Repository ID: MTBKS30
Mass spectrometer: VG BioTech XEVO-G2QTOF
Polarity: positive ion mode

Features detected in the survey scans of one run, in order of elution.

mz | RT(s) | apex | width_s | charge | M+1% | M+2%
207.161 | 677 | 1.9e2 | 7 | - | - | -
532.331 | 677 | 1.9e2 | 7 | - | - | -
251.184 | 677 | 1.5e2 | 8 | - | - | -
231.100 | 677 | 1.4e2 | 7 | - | - | -
171.148 | 678 | 4.1e2 | 12 | - | - | -
200.164 | 678 | 1.5e2 | 18 | - | - | -
600.416 | 678 | 1.4e2 | 5 | - | - | -
59.060 | 678 | 1.2e2 | 10 | - | - | -
191.962 | 678 | 1.2e2 | 20 | - | - | -
289.144 | 679 | 3.1e2 | 7 | - | - | -
504.295 | 679 | 1.7e2 | 7 | - | - | -
541.226 | 679 | 1.7e2 | 10 | - | - | -
413.175 | 679 | 1.3e2 | 9 | - | - | -
169.087 | 679 | 1.3e2 | 14 | - | - | -
202.179 | 680 | 3.8e2 | 9 | - | - | -
565.157 | 680 | 2.4e2 | 8 | - | - | -
187.126 | 680 | 2.2e2 | 20 | - | - | -
662.236 | 680 | 2.0e2 | 3 | - | - | -
102.125 | 681 | 4.3e2 | 3 | - | - | -
624.276 | 681 | 3.8e2 | 9 | - | - | -
202.183 | 681 | 2.9e2 | 17 | - | - | -
233.080 | 681 | 2.8e2 | 5 | - | - | -
349.174 | 681 | 2.7e2 | 8 | - | - | -
143.123 | 681 | 2.6e2 | 11 | - | - | -
234.963 | 681 | 2.5e2 | 13 | - | - | -
367.198 | 681 | 2.4e2 | 8 | - | - | -
338.338 | 682 | 6.1e2 | 5 | - | - | -
245.122 | 682 | 1.8e2 | 8 | - | - | -
170.091 | 682 | 1.5e2 | 8 | - | - | -
469.259 | 682 | 1.5e2 | 9 | - | - | -
347.183 | 683 | 1.4e2 | 12 | - | - | -
656.278 | 685 | 6.9e2 | 5 | - | - | -
640.285 | 685 | 5.1e2 | 8 | - | - | -
638.268 | 685 | 4.6e2 | 9 | - | - | -
647.239 | 686 | 6.4e2 | 6 | - | - | -
639.273 | 686 | 3.5e2 | 8 | - | - | -
605.283 | 686 | 2.0e2 | 7 | - | - | -
240.167 | 686 | 1.6e2 | 10 | - | - | -
638.277 | 686 | 1.4e2 | 8 | - | - | -
791.173 | 688 | 1.5e2 | 6 | - | - | -
234.969 | 688 | 1.3e2 | 7 | - | - | -
289.139 | 689 | 3.0e2 | 9 | - | - | -
236.145 | 689 | 1.5e2 | 7 | - | - | -
149.022 | 690 | 4.7e2 | 8 | - | - | -
279.158 | 690 | 2.5e2 | 12 | - | - | -
594.279 | 690 | 2.3e2 | 8 | - | - | -
285.294 | 690 | 1.2e2 | 5 | - | - | -
149.025 | 691 | 4.3e2 | 6 | - | - | -
897.611 | 691 | 3.4e2 | 6 | - | - | -
593.295 | 691 | 2.6e2 | 7 | - | - | -
153.143 | 693 | 2.8e2 | 10 | - | - | -
146.977 | 693 | 1.9e2 | 15 | - | - | -
409.273 | 693 | 1.7e2 | 5 | - | - | -
100.074 | 693 | 1.6e2 | 8 | - | - | -
245.115 | 693 | 6.1e2 | 15 | - | - | -
525.235 | 693 | 4.6e2 | 8 | 1 | 41 | -
490.290 | 693 | 3.8e2 | 10 | 2 | 77 | -
289.143 | 693 | 3.5e2 | 14 | - | - | -
111.020 | 693 | 3.1e2 | 9 | - | - | -
354.404 | 693 | 2.8e2 | 7 | - | - | -
365.172 | 693 | 2.4e2 | 8 | - | - | -
942.616 | 693 | 1.8e2 | 6 | - | - | -
723.144 | 693 | 1.6e2 | 3 | 3 | 97 | -
115.084 | 693 | 1.3e2 | 8 | - | - | -
853.560 | 694 | 6.8e2 | 9 | - | - | -
897.581 | 694 | 4.4e2 | 5 | - | - | -
854.581 | 694 | 3.2e2 | 7 | 1 | 40 | -
744.582 | 694 | 2.4e2 | 5 | - | - | -
788.610 | 694 | 2.2e2 | 2 | - | - | -
854.546 | 694 | 2.1e2 | 5 | - | - | -
507.214 | 694 | 1.9e2 | 8 | - | - | -
347.177 | 694 | 1.5e2 | 2 | - | - | -
103.957 | 694 | 1.2e2 | 8 | - | - | -
810.555 | 694 | 3.8e2 | 4 | - | - | -
656.534 | 694 | 3.0e2 | 8 | - | - | -
143.126 | 694 | 2.8e2 | 8 | - | - | -
100.077 | 694 | 1.8e2 | 6 | - | - | -
191.959 | 694 | 1.7e2 | 10 | - | - | -
198.150 | 694 | 1.4e2 | 8 | - | - | -
512.305 | 695 | 3.6e2 | 4 | - | - | -
546.382 | 695 | 2.8e2 | 3 | - | - | -
409.161 | 695 | 2.2e2 | 3 | - | - | -
102.077 | 695 | 2.0e2 | 2 | - | - | -
786.455 | 695 | 1.9e2 | 4 | - | - | -
502.347 | 695 | 1.6e2 | 7 | - | - | -
899.590 | 695 | 1.5e2 | 3 | - | - | -
507.220 | 695 | 1.4e2 | 9 | - | - | -
129.065 | 695 | 1.2e2 | 11 | - | - | -
809.552 | 696 | 4.5e2 | 11 | - | - | -
634.446 | 696 | 3.8e2 | 5 | - | - | -
136.021 | 696 | 1.7e2 | 5 | - | - | -
759.421 | 696 | 1.5e2 | 3 | - | - | -
524.444 | 696 | 1.4e2 | 7 | - | - | -
633.115 | 696 | 1.3e2 | 5 | - | - | -
153.127 | 696 | 1.2e2 | 7 | - | - | -
501.359 | 696 | 6.9e2 | 3 | 1 | 35 | -
130.158 | 696 | 4.5e2 | 12 | - | - | -
171.152 | 696 | 3.9e2 | 5 | - | - | -
855.558 | 696 | 2.3e2 | 5 | - | - | -
534.314 | 696 | 2.2e2 | 4 | 2 | 37 | -
491.285 | 696 | 1.8e2 | 5 | - | - | -
231.100 | 696 | 1.6e2 | 8 | - | - | -
414.298 | 696 | 1.5e2 | 2 | - | - | -
182.193 | 696 | 1.3e2 | 13 | - | - | -
457.326 | 697 | 6.6e2 | 6 | 1 | 22 | 20
678.473 | 697 | 3.4e2 | 4 | - | - | -
721.512 | 697 | 3.0e2 | 2 | - | - | -
612.501 | 697 | 2.3e2 | 7 | - | - | -
170.099 | 697 | 2.0e2 | 5 | - | - | -
659.230 | 697 | 1.7e2 | 5 | - | - | -
591.408 | 697 | 1.6e2 | 4 | - | - | -
744.597 | 697 | 1.3e2 | 6 | - | - | -
527.247 | 697 | 1.3e2 | 7 | - | - | -
457.333 | 697 | 5.4e2 | 6 | 1 | 27 | -
568.480 | 697 | 2.2e2 | 12 | - | - | -
353.207 | 697 | 2.0e2 | 6 | - | - | -
207.163 | 697 | 1.4e2 | 7 | - | - | -
508.217 | 697 | 1.2e2 | 6 | - | - | -
566.153 | 697 | 1.2e2 | 13 | - | - | -
897.615 | 698 | 2.3e2 | 4 | - | - | -
363.160 | 698 | 1.8e2 | 8 | - | - | -
721.493 | 699 | 4.5e2 | 3 | - | - | -
335.196 | 699 | 3.1e2 | 11 | - | - | -
284.298 | 699 | 1.7e2 | 5 | - | - | -
547.392 | 699 | 1.6e2 | 4 | - | - | -
811.532 | 699 | 1.5e2 | 7 | - | - | -
124.089 | 700 | 4.2e2 | 4 | - | - | -
525.212 | 700 | 3.6e2 | 13 | - | - | -
593.272 | 700 | 2.3e2 | 3 | - | - | -
231.105 | 700 | 1.8e2 | 5 | - | - | -
490.786 | 700 | 1.2e2 | 4 | - | - | -
254.155 | 701 | 2.6e2 | 12 | - | - | -
236.965 | 701 | 2.6e2 | 8 | - | - | -
122.924 | 701 | 2.2e2 | 9 | - | - | -
251.185 | 701 | 1.2e2 | 6 | - | - | -
153.137 | 701 | 4.6e2 | 15 | - | - | -
354.411 | 701 | 2.4e2 | 6 | - | - | -
200.128 | 701 | 2.4e2 | 32 | - | - | -
645.239 | 701 | 2.2e2 | 9 | 1 | 55 | -
413.305 | 701 | 1.8e2 | 3 | - | - | -
129.066 | 701 | 1.5e2 | 7 | - | - | -
236.147 | 701 | 1.4e2 | 7 | - | - | -
419.317 | 702 | 5.1e2 | 8 | - | - | -
349.177 | 702 | 4.7e2 | 7 | - | - | -
202.176 | 702 | 2.7e2 | 6 | - | - | -
132.137 | 702 | 1.8e2 | 5 | - | - | -
139.914 | 702 | 1.4e2 | 8 | - | - | -
112.088 | 702 | 1.2e2 | 13 | - | - | -
810.541 | 702 | 2.4e2 | 3 | - | - | -
507.213 | 702 | 2.1e2 | 4 | - | - | -
337.214 | 703 | 1.9e2 | 9 | - | - | -
501.367 | 703 | 1.2e2 | 4 | - | - | -
367.191 | 703 | 3.2e2 | 13 | - | - | -
383.181 | 703 | 1.9e2 | 5 | - | - | -
646.255 | 703 | 1.7e2 | 4 | - | - | -
191.965 | 703 | 1.3e2 | 4 | - | - | -
112.016 | 703 | 1.2e2 | 9 | - | - | -
458.280 | 704 | 1.4e2 | 8 | - | - | -
353.213 | 704 | 2.5e2 | 4 | - | - | -
353.196 | 704 | 1.8e2 | 11 | - | - | -
565.145 | 705 | 2.1e2 | 8 | - | - | -
369.198 | 705 | 1.5e2 | 4 | - | - | -
415.183 | 705 | 1.3e2 | 4 | - | - | -
335.195 | 705 | 4.0e2 | 9 | - | - | -
171.145 | 705 | 3.0e2 | 5 | - | - | -
240.159 | 705 | 2.7e2 | 6 | - | - | -
235.178 | 705 | 2.3e2 | 8 | - | - | -
363.146 | 705 | 1.9e2 | 6 | - | - | -
526.244 | 705 | 1.6e2 | 5 | - | - | -
236.957 | 705 | 1.5e2 | 6 | - | - | -
593.261 | 705 | 1.2e2 | 3 | - | - | -
381.165 | 706 | 2.0e2 | 7 | - | - | -
589.414 | 706 | 1.9e2 | 3 | - | - | -
102.094 | 707 | 1.6e2 | 4 | - | - | -
350.183 | 707 | 1.3e2 | 4 | - | - | -
100.076 | 707 | 1.9e2 | 4 | - | - | -
158.117 | 707 | 1.8e2 | 6 | - | - | -
425.164 | 707 | 1.4e2 | 7 | - | - | -
465.335 | 707 | 1.3e2 | 4 | - | - | -
251.183 | 707 | 1.2e2 | 6 | - | - | -
236.145 | 709 | 3.1e2 | 9 | - | - | -
121.066 | 709 | 1.6e2 | 5 | - | - | -
413.177 | 709 | 1.6e2 | 7 | - | - | -
365.147 | 709 | 1.1e2 | 6 | - | - | -
637.411 | 709 | 5.3e2 | 6 | - | - | -
191.960 | 709 | 2.1e2 | 6 | - | - | -
633.428 | 709 | 1.6e2 | 8 | - | - | -
279.089 | 709 | 1.6e2 | 8 | - | - | -
349.178 | 710 | 3.9e2 | 4 | - | - | -
236.962 | 710 | 2.5e2 | 11 | - | - | -
363.160 | 710 | 2.1e2 | 5 | - | - | -
526.225 | 710 | 1.6e2 | 7 | - | - | -
433.329 | 710 | 1.2e2 | 7 | - | - | -
129.067 | 710 | 1.8e2 | 3 | - | - | -
233.077 | 710 | 1.8e2 | 8 | - | - | -
184.985 | 710 | 1.2e2 | 8 | - | - | -
787.444 | 711 | 2.5e2 | 3 | - | - | -
351.188 | 711 | 2.4e2 | 4 | - | - | -
607.312 | 711 | 2.0e2 | 3 | - | - | -
240.164 | 711 | 1.4e2 | 4 | - | - | -
